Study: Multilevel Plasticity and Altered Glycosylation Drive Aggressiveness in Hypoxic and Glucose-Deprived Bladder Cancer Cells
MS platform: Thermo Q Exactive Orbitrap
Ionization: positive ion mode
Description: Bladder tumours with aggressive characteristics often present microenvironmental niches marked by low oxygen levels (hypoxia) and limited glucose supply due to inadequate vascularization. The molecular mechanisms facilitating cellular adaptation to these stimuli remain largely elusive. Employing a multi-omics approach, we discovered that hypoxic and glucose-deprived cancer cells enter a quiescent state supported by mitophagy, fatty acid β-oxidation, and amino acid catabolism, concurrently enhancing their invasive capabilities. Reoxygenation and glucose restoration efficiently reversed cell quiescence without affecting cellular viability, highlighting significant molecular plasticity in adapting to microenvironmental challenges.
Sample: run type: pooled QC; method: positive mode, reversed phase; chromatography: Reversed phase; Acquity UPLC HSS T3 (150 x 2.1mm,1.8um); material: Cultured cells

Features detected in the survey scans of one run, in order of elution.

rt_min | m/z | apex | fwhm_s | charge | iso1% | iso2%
1.23 | 250.013 | 7.2e4 | 7 | - | - | -
1.23 | 193.159 | 6.7e4 | 51 | - | - | -
1.23 | 143.143 | 6.6e4 | 32 | - | - | -
1.23 | 163.977 | 6.4e4 | 13 | - | - | -
1.23 | 166.943 | 6.2e4 | 9 | - | - | -
1.23 | 143.126 | 6.0e4 | 16 | - | - | -
1.23 | 126.091 | 5.8e4 | 31 | - | - | -
1.23 | 219.113 | 5.3e4 | 17 | - | - | -
1.23 | 121.966 | 5.3e4 | 7 | - | - | -
1.25 | 125.961 | 3.5e5 | 22 | - | - | -
1.25 | 233.011 | 3.0e5 | 27 | - | - | -
1.25 | 112.956 | 2.7e5 | 56 | - | - | -
1.25 | 179.107 | 2.6e5 | 45 | - | - | -
1.25 | 89.940 | 2.3e5 | 23 | - | - | -
1.25 | 135.945 | 2.1e5 | 10 | - | - | -
1.25 | 297.082 | 2.0e5 | 14 | - | - | -
1.25 | 186.993 | 2.0e5 | 72 | - | - | -
1.25 | 145.122 | 2.0e5 | 38 | - | - | -
1.25 | 129.091 | 1.9e5 | 423 | - | - | -
1.25 | 97.008 | 1.8e5 | 9 | - | - | -
1.25 | 118.943 | 1.7e5 | 10 | - | - | -
1.25 | 75.081 | 1.5e5 | 35 | - | - | -
1.25 | 157.974 | 1.4e5 | 75 | - | - | -
1.25 | 445.120 | 1.3e5 | 44 | - | - | -
1.25 | 223.064 | 1.3e5 | 12 | - | - | -
1.25 | 117.946 | 1.2e5 | 12 | - | - | -
1.25 | 78.998 | 1.0e5 | 29 | - | - | -
1.25 | 271.263 | 1.0e5 | 38 | - | - | -
1.25 | 174.985 | 9.6e4 | 35 | - | - | -
1.25 | 153.055 | 9.2e4 | 51 | - | - | -
1.25 | 115.112 | 9.2e4 | 61 | - | - | -
1.25 | 219.031 | 7.9e4 | 8 | - | - | -
1.25 | 156.975 | 7.2e4 | 12 | - | - | -
1.25 | 162.055 | 7.1e4 | 13 | - | - | -
1.25 | 155.143 | 6.8e4 | 34 | - | - | -
1.25 | 164.079 | 5.5e4 | 13 | - | - | -
1.27 | 157.122 | 2.3e5 | 379 | - | - | -
1.27 | 371.101 | 1.8e5 | 29 | - | - | -
1.27 | 146.997 | 1.5e5 | 10 | - | - | -
1.27 | 89.060 | 1.3e5 | 36 | - | - | -
